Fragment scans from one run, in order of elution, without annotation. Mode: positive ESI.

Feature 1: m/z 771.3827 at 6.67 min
184.0727 = 88
185.0756 = 12
186.0787 = 3
577.5237 = 3
599.5013 = 9
723.4915 = 12
760.5831 = 100
761.5878 = 9
762.5918 = 9
763.5940 = 9

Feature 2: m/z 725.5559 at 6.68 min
203.1791 = 5
279.2676 = 5
361.2730 = 84
362.2774 = 100
364.2618 = 46
365.2652 = 48
484.2812 = 5
485.2858 = 9
584.5114 = 56
707.5178 = 8

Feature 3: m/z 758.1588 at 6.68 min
124.9990 = 2
184.0730 = 100
185.0757 = 3

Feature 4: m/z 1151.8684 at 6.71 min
184.0733 = 10
599.5049 = 3
723.5044 = 8
760.5822 = 85
761.5887 = 47
762.5681 = 3
782.5669 = 100
783.5635 = 54
784.5618 = 3
1151.8578 = 66

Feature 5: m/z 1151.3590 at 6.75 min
184.0749 = 12
185.0743 = 8
524.3790 = 13
758.5665 = 21
760.5608 = 18
760.5881 = 75
782.5699 = 100
786.6153 = 18
834.5962 = 56
1151.3506 = 79

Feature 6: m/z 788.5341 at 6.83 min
86.0977 = 2
125.0001 = 6
184.0728 = 100
185.0758 = 52
186.0776 = 26
786.0862 = 10

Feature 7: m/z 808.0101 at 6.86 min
184.0733 = 62
185.0773 = 6
603.5356 = 2
625.5167 = 12
749.5089 = 11
786.6000 = 79
787.6041 = 100
788.6086 = 44

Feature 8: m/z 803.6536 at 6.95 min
184.0726 = 21
185.0762 = 1
437.3095 = 1
603.5294 = 1
720.5785 = 1
743.5696 = 1
744.5899 = 1
745.5913 = 21
785.6469 = 1
803.6505 = 100

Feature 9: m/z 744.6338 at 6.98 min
184.0724 = 32
504.3441 = 2
603.5325 = 100

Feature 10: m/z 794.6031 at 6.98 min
184.0730 = 16
653.5494 = 53
794.5939 = 100

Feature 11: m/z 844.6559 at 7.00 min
184.0729 = 11
745.5695 = 2
786.6000 = 100

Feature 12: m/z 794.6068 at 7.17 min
184.0736 = 18
526.3287 = 1
653.5498 = 19
735.5264 = 1
792.0655 = 1
794.6002 = 100

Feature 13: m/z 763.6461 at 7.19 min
86.0975 = 3
125.0003 = 7
184.0728 = 100
185.0757 = 42
511.3586 = 3
761.1656 = 10

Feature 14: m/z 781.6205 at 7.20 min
184.0726 = 2
598.5509 = 10
612.5419 = 1
638.5613 = 1
639.5710 = 2
640.5685 = 18
722.5449 = 18
763.6179 = 1
764.5046 = 1
781.6128 = 100

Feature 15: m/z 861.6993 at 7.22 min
184.0726 = 17
678.5463 = 8
762.5977 = 100
774.6182 = 2
788.6143 = 8
801.5486 = 2
802.5430 = 10

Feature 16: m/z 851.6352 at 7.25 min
184.0731 = 9
361.2736 = 14
392.2938 = 10
611.5397 = 7
748.4601 = 2
752.5541 = 76
764.6077 = 4
791.5106 = 11
792.5564 = 3
851.6350 = 100

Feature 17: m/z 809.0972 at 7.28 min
184.0726 = 100
580.5351 = 20
625.5707 = 64
667.5715 = 8
748.5569 = 42
749.5673 = 92
750.5785 = 11
788.6339 = 11
789.6191 = 22
809.1090 = 45

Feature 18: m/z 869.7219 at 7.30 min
184.0732 = 16
811.6000 = 5
811.6646 = 100
869.7172 = 13

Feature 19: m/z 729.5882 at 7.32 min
307.2997 = 6
337.2744 = 94
338.2776 = 100
392.2929 = 50
393.2967 = 51
460.2848 = 6
461.2861 = 9
587.5427 = 4
588.5432 = 52
711.5518 = 6

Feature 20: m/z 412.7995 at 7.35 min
86.0954 = 5
100.1118 = 9
162.9461 = 17
222.0211 = 6
263.2618 = 6
319.1953 = 30
321.2083 = 5
395.3556 = 4
403.7967 = 13
412.7984 = 100

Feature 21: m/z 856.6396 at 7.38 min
184.0728 = 11
577.5727 = 1
737.5632 = 1
739.6313 = 2
757.6321 = 1
796.6338 = 1
797.5261 = 1
797.6214 = 1
798.6336 = 10
856.6420 = 100

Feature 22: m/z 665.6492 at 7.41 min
236.2373 = 13
254.2506 = 2
264.2685 = 14
518.5306 = 3
530.5297 = 7
548.5397 = 100
566.5489 = 36
665.6527 = 29

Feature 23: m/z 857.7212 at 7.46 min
184.0730 = 17
758.5706 = 4
798.6362 = 2
799.6615 = 100

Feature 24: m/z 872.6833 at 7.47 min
184.0729 = 15
814.6292 = 100

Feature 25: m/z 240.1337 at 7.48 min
84.0826 = 9
85.0415 = 27
127.0861 = 77
156.0490 = 7
156.0674 = 5
195.1180 = 5
198.0860 = 5
198.0928 = 16
223.0972 = 10
240.1335 = 100

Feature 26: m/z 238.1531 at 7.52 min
84.0818 = 44
95.0229 = 25
112.0473 = 26
113.0332 = 24
154.0944 = 22
155.0833 = 46
196.1413 = 24
196.9269 = 27
221.1388 = 29
238.1514 = 100

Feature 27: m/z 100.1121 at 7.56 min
53.0416 = 4
55.0578 = 100
83.0880 = 71
100.1146 = 60

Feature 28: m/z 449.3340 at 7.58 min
59.0635 = 19
162.9466 = 9
184.0701 = 4
222.0169 = 5
262.2545 = 10
350.3379 = 8
410.3058 = 22
419.3119 = 100
419.8127 = 8
449.3387 = 35

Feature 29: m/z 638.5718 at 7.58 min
337.2750 = 15
338.2764 = 30
339.2869 = 31
340.2927 = 32
341.2961 = 22
602.5262 = 4
603.5247 = 98
621.3040 = 16
621.5338 = 25
638.5630 = 100

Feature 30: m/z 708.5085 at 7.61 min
439.2038 = 5
495.2647 = 17
551.3278 = 19
567.5528 = 4
607.3829 = 31
651.1973 = 5
663.4536 = 58
667.2413 = 14
691.4548 = 2
708.5112 = 100

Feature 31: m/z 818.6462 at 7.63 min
184.0735 = 12
185.0755 = 3
186.0738 = 2
633.5901 = 3
677.5989 = 1
759.5281 = 1
760.5806 = 52
762.6149 = 3
813.6858 = 3
818.6387 = 100

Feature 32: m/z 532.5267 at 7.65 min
89.0600 = 11
133.0848 = 6
143.0149 = 37
151.0964 = 47
161.0280 = 8
329.2147 = 38
333.2977 = 17
347.3167 = 12
515.4135 = 94
532.5278 = 100

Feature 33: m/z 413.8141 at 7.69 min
162.9464 = 22
222.0169 = 2
264.2661 = 19
404.3095 = 17
404.8077 = 39
413.8141 = 100

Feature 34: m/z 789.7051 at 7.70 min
124.9999 = 3
184.0731 = 100
185.0761 = 40
186.0774 = 15
771.6616 = 10
787.1580 = 4

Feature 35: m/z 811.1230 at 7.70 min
184.0714 = 28
626.5865 = 17
627.5880 = 80
750.5536 = 3
750.5781 = 6
751.5239 = 4
751.5803 = 100
776.5720 = 9
787.6556 = 13
808.0650 = 4

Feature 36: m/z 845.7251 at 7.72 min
184.0733 = 17
787.6678 = 100
845.7188 = 23

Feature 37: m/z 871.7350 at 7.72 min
184.0731 = 16
813.6835 = 100
871.7363 = 14

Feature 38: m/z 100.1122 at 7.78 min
53.0418 = 3
55.0579 = 100
83.0880 = 73
100.1148 = 62

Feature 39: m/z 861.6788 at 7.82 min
184.0726 = 3
678.6121 = 9
801.5573 = 1
802.6082 = 17
803.6075 = 1
803.6760 = 11
810.6637 = 2
831.6513 = 2
836.6701 = 1
861.6780 = 100

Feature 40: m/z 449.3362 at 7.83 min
59.0629 = 60
211.0999 = 2
350.3409 = 24
366.1955 = 5
410.3281 = 4
419.3284 = 19
419.8257 = 5
428.8239 = 7
449.3398 = 100

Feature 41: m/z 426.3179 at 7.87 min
100.1138 = 17
118.9213 = 2
162.9475 = 15
222.0270 = 3
262.2534 = 9
264.2717 = 3
406.3395 = 5
411.3123 = 3
417.3134 = 16
426.3208 = 100

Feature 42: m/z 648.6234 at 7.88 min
252.2722 = 8
264.2685 = 41
282.2802 = 17
337.2681 = 13
351.2898 = 5
475.4842 = 6
612.6127 = 24
613.5228 = 7
630.6124 = 100
648.6249 = 41

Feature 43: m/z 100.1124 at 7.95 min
53.0423 = 4
55.0577 = 100
83.0873 = 70
100.1145 = 59

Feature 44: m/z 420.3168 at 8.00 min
149.0278 = 4
162.9453 = 10
222.0201 = 9
264.2705 = 5
313.0075 = 8
325.0339 = 4
385.3431 = 4
403.1434 = 4
411.3138 = 19
420.3166 = 100

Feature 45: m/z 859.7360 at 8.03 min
184.0734 = 18
801.6833 = 100
859.7278 = 40

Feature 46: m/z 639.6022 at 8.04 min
337.2733 = 3
338.2770 = 3
339.2894 = 27
340.2932 = 31
341.3044 = 3
342.3076 = 3
604.5378 = 100
622.5445 = 7

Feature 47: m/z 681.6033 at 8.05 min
59.0640 = 13
339.2800 = 4
495.2601 = 6
496.2683 = 15
552.3242 = 14
607.3649 = 3
607.3990 = 3
608.3813 = 14
608.4024 = 10
664.4554 = 100

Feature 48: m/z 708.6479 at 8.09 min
88.0782 = 5
88.1146 = 8
100.1137 = 13
495.2727 = 4
591.5920 = 27
603.5883 = 10
607.3962 = 5
609.6072 = 12
663.4595 = 13
708.6483 = 100

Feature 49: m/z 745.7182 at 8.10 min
262.2529 = 12
264.2688 = 7
610.5928 = 10
628.6023 = 100
646.6136 = 35
745.7179 = 32

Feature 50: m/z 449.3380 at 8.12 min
59.0635 = 62
308.1693 = 4
350.1797 = 4
350.3497 = 12
419.3228 = 14
428.8050 = 5
449.3392 = 100

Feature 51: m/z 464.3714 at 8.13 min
74.0984 = 100
223.0664 = 10
343.0076 = 9
377.2250 = 26
413.8138 = 35
417.3170 = 15
431.0835 = 10
433.8271 = 33
434.3276 = 21
447.1200 = 23

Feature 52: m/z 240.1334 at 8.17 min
85.0414 = 29
127.0859 = 62
180.9767 = 6
195.1226 = 5
198.0882 = 12
198.1199 = 7
198.1637 = 6
223.1184 = 8
223.1727 = 6
240.1360 = 100

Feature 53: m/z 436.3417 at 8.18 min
57.0703 = 5
71.0872 = 5
113.1327 = 4
149.0241 = 94
167.0331 = 5
261.1461 = 8
279.1649 = 12
353.2060 = 16
391.2797 = 100
419.3039 = 20

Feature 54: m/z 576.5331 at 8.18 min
100.1103 = 6
133.0910 = 2
559.3901 = 7
576.5306 = 100

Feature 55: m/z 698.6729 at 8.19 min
88.0783 = 6
88.1148 = 7
369.3478 = 18
579.5355 = 4
583.5364 = 27
589.5474 = 4
680.6445 = 4
698.6752 = 100

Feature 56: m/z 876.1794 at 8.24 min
184.0729 = 45
778.6089 = 16
779.6099 = 8
815.6964 = 44
816.6237 = 9
817.7021 = 63
837.6774 = 89
838.6816 = 24
846.1641 = 38
876.1743 = 100

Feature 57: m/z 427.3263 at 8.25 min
100.1119 = 3
101.1219 = 2
118.9212 = 1
162.9460 = 11
184.0735 = 3
222.0206 = 6
264.2725 = 6
406.3398 = 2
418.3204 = 23
427.3291 = 100

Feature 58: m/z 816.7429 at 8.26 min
124.9998 = 4
184.0732 = 100
185.0765 = 35
758.5711 = 6
798.6956 = 16
814.0958 = 7

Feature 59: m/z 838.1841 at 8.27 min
654.6158 = 61
655.6210 = 11
778.6089 = 100
779.6102 = 23
838.1829 = 24

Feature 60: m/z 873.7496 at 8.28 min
184.0736 = 15
786.6071 = 3
815.7014 = 100
873.7549 = 22

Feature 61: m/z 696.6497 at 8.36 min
100.1127 = 24
369.3547 = 4
579.5308 = 15
581.5412 = 79
605.5963 = 2
623.6163 = 3
679.5134 = 3
696.6516 = 100

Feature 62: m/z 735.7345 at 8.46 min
88.1125 = 21
184.0716 = 2
264.2691 = 10
282.2805 = 2
612.6054 = 5
618.6137 = 9
630.6141 = 55
636.6270 = 19
648.6246 = 23
735.7297 = 100

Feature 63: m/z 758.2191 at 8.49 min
147.0657 = 2
207.0328 = 2
221.0847 = 3
281.0512 = 17
341.0181 = 8
355.0706 = 6
415.0359 = 5
429.0889 = 9
503.1077 = 13
758.2220 = 100

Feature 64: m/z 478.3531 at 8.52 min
88.0764 = 13
88.1134 = 100
427.8309 = 3

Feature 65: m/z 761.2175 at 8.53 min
184.0729 = 7
278.2819 = 3
281.0500 = 4
282.0521 = 3
283.0473 = 3
505.1057 = 4
506.1079 = 3
644.6314 = 16
662.6449 = 8
761.2180 = 100

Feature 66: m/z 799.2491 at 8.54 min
59.0624 = 10
184.0730 = 12
337.2571 = 5
658.6290 = 10
670.6039 = 3
670.6331 = 3
684.6108 = 4
769.1578 = 5
782.5717 = 5
799.2400 = 100

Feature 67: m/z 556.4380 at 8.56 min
71.0866 = 2
89.0623 = 22
133.0827 = 27
177.1045 = 16
327.2080 = 11
371.2252 = 100
414.2613 = 12
539.4043 = 48

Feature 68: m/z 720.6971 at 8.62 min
59.0629 = 7
184.0737 = 2
369.3466 = 2
579.5339 = 15
619.6212 = 7
621.6230 = 2
633.6401 = 1
644.6147 = 1
644.6378 = 2
720.6932 = 100

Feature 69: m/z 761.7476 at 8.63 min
184.0724 = 16
185.0768 = 3
264.2685 = 11
278.2829 = 5
626.6222 = 8
644.6322 = 100
662.6435 = 31
761.7498 = 28

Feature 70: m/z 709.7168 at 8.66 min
59.0626 = 3
74.0981 = 10
250.2510 = 2
264.2662 = 6
282.2775 = 1
600.6056 = 3
618.6171 = 40
636.6277 = 15
650.6400 = 1
709.7107 = 100

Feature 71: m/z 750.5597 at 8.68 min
88.1124 = 7
284.2935 = 1
310.3081 = 1
609.5217 = 1
632.6327 = 3
633.6386 = 8
650.6440 = 5
651.6483 = 26
709.3633 = 24
750.5534 = 100

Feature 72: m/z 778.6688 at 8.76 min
100.1131 = 5
221.0476 = 6
237.0426 = 2
461.2926 = 3
473.3307 = 10
725.6152 = 4
743.6218 = 34
760.6435 = 2
761.6278 = 4
778.6659 = 100

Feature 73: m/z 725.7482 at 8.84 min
74.0977 = 8
264.2681 = 3
265.2703 = 4
542.4904 = 3
633.6312 = 8
634.6406 = 31
638.6454 = 11
652.6523 = 12
666.4794 = 4
725.7375 = 100

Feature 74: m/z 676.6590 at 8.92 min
262.2534 = 7
264.2684 = 13
290.2837 = 10
292.3019 = 4
640.6364 = 9
658.6480 = 100
676.6556 = 63

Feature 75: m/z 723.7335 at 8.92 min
59.0628 = 5
74.0982 = 6
88.1130 = 4
264.2717 = 5
608.5675 = 8
632.6335 = 23
636.6517 = 4
650.6448 = 10
663.4517 = 4
723.7266 = 100

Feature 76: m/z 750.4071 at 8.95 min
709.3804 = 100
750.4086 = 15

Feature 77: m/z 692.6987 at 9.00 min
59.0636 = 8
347.1777 = 13
348.1811 = 11
403.2387 = 11
404.2398 = 11
460.3081 = 7
593.5975 = 9
674.6672 = 8
686.6494 = 9
692.6997 = 100

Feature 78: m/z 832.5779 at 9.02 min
184.0733 = 5
281.0541 = 1
355.0705 = 3
429.0890 = 1
575.4913 = 1
649.5149 = 8
759.5704 = 2
772.6077 = 7
773.5088 = 8
832.5814 = 100

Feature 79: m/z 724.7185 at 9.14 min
59.0630 = 23
88.1135 = 3
361.2729 = 3
425.3807 = 3
661.6650 = 3
664.4626 = 3
664.6475 = 4
689.6351 = 3
707.6375 = 4
724.7247 = 100

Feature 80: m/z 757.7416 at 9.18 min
55.0576 = 2
83.0869 = 7
100.1131 = 77
337.2415 = 2
338.2457 = 2
697.5883 = 7
755.3303 = 2
757.7425 = 100

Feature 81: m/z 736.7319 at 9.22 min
437.3620 = 89
439.3778 = 100
463.3766 = 78
465.3915 = 14
491.4113 = 26
547.4720 = 19
575.5027 = 72
603.5353 = 27
637.6668 = 34
701.5763 = 36

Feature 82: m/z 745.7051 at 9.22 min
88.0766 = 20
88.1133 = 14
184.0739 = 1
646.6036 = 1
743.3236 = 1
745.7108 = 100

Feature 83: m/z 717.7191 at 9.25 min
59.0633 = 100
60.0834 = 13
88.1157 = 8
184.0705 = 27
259.2050 = 18
459.2998 = 24
576.5024 = 8
630.6062 = 7
640.6302 = 14

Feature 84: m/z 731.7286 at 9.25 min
74.0978 = 15
102.1288 = 4
165.0951 = 2
184.0732 = 33
264.2690 = 7
614.6203 = 8
671.5541 = 3
671.5961 = 14
713.5975 = 2
731.7225 = 100

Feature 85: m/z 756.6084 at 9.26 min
100.1131 = 5
184.0734 = 5
337.2414 = 12
360.3498 = 1
397.2955 = 1
416.3040 = 1
696.5836 = 21
721.5941 = 2
739.6194 = 1
756.6007 = 100

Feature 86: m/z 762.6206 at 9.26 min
184.0740 = 40
463.3790 = 62
465.3954 = 98
491.4075 = 29
517.4232 = 25
545.4617 = 21
547.4753 = 28
573.4919 = 27
601.5144 = 61
680.6248 = 100

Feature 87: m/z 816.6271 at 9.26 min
184.0733 = 72
185.0758 = 12
337.2428 = 6
696.5833 = 27
754.5410 = 6
756.6036 = 100
757.6065 = 6
758.5699 = 29
814.0928 = 6
816.6198 = 70

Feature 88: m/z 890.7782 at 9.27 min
573.4869 = 10
577.5185 = 16
591.4938 = 7
593.5053 = 6
599.5044 = 13
603.5262 = 5
837.7322 = 5
855.7435 = 58
873.7482 = 5
890.7725 = 100

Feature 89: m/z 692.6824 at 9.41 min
264.2692 = 16
278.2840 = 5
282.2790 = 4
292.3000 = 10
310.3025 = 3
593.6019 = 2
644.6671 = 3
656.6732 = 12
674.6775 = 100
692.6891 = 34

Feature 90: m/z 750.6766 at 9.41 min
88.1130 = 14
451.3813 = 1
453.3937 = 1
479.4141 = 1
535.4741 = 1
549.4894 = 2
563.5032 = 1
651.6896 = 3
732.7141 = 1
750.6669 = 100

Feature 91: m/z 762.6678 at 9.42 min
100.1133 = 6
184.0730 = 16
369.3519 = 5
465.3963 = 3
489.3959 = 5
549.4845 = 4
575.5045 = 5
577.5219 = 7
680.6158 = 4
762.6660 = 100

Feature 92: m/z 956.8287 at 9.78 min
88.1134 = 6
100.1116 = 6
337.2732 = 2
597.4783 = 3
798.6584 = 3
871.6984 = 4
873.6967 = 3
874.6958 = 100
898.6762 = 6
939.7595 = 2

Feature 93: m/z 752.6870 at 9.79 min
88.0732 = 3
88.1124 = 18
361.2812 = 1
369.3499 = 2
389.3063 = 1
467.4062 = 2
611.5490 = 2
665.4634 = 1
735.5033 = 2
752.6862 = 100

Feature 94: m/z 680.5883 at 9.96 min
243.2100 = 2
277.2183 = 2
295.2288 = 7
369.3524 = 100
495.2699 = 5
551.3303 = 6
607.3953 = 6
663.4516 = 26
663.5769 = 26

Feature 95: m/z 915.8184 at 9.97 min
88.1131 = 8
100.1126 = 3
602.5225 = 3
603.5345 = 48
604.5381 = 100
615.4987 = 3
616.5013 = 5
898.7565 = 25

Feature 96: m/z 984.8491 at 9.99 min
88.1127 = 4
102.1285 = 1
132.1387 = 2
885.8409 = 1
899.7184 = 4
901.7235 = 2
902.7286 = 52
926.7286 = 9
967.8105 = 1
984.8455 = 100

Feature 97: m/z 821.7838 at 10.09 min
521.4563 = 21
522.4601 = 36
523.4718 = 61
524.4750 = 92
547.4720 = 58
548.4750 = 100
550.4913 = 32
575.5032 = 43
576.5063 = 91
578.5212 = 17

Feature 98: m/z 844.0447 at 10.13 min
88.1101 = 10
184.0696 = 7
264.2574 = 14
544.5446 = 100
546.4674 = 48
546.5638 = 36
575.4962 = 21
826.7670 = 49
826.8128 = 74

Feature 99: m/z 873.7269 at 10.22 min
573.4867 = 40
574.4899 = 66
575.5017 = 50
576.5048 = 76
577.5177 = 66
578.5204 = 100
599.5019 = 57
600.5052 = 95
602.5204 = 24
856.7463 = 74

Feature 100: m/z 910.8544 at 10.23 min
287.2375 = 8
589.5189 = 100
591.5345 = 11
611.5012 = 18
612.6065 = 9
613.5174 = 22
623.5021 = 25
625.5173 = 10
892.8455 = 49
893.7583 = 34

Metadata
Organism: Homo sapiens
Material: plasma
Treatment: peak exercise
Method: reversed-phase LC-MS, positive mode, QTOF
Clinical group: scleroderma, high risk, borderline pulmonary pressures
Study: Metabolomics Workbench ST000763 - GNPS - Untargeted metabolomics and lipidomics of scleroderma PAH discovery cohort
